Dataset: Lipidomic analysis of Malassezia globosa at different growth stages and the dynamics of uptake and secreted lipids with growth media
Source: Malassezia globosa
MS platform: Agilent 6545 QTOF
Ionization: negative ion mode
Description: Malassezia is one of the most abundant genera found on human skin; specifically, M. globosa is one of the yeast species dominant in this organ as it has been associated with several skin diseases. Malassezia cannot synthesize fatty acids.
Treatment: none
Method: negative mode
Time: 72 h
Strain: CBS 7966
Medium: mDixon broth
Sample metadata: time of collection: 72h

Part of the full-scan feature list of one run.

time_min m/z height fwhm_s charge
8.99 174.024 1.7e3 18 -
8.99 161.004 1.3e3 6 -
8.99 148.008 1.0e3 6 -
8.99 265.148 9.3e2 4 -
9.00 128.998 1.2e3 3 -
9.01 535.100 2.3e3 3 -
9.01 104.021 1.2e3 2 -
9.01 743.142 9.8e2 3 1
9.02 156.014 1.3e3 7 -
9.03 536.102 1.0e3 3 -
9.03 537.097 1.4e3 2 -
9.04 489.317 1.1e3 21 -
9.04 132.013 1.9e3 3 -
9.04 255.234 1.4e3 3 -
9.04 173.010 1.2e3 3 -
9.05 104.001 9.2e2 3 -
9.05 217.035 1.0e3 3 -
9.08 149.004 1.3e3 3 -
9.08 134.894 9.7e2 4 -
9.09 159.021 9.4e2 3 -
9.10 132.016 1.1e3 2 -
9.10 275.020 1.1e3 3 -
9.11 109.040 1.3e3 2 -
9.13 104.997 1.5e3 2 -
9.14 428.289 1.0e3 12 -
9.14 235.023 1.2e3 10 -
9.15 231.013 1.3e3 3 -
9.16 230.015 9.4e2 7 -
9.18 247.025 1.4e3 7 -
9.18 915.602 9.5e2 5 1
9.20 191.016 1.5e3 14 -
9.20 489.315 1.0e3 15 -
9.21 156.014 1.0e3 7 -
9.21 168.836 1.5e3 2 -
9.22 176.020 1.0e3 4 -
9.23 737.183 1.2e3 12 -
9.23 159.022 9.8e2 7 -
9.23 103.001 1.8e3 3 -
9.23 207.010 1.3e3 6 -
9.24 558.335 9.3e2 4 -
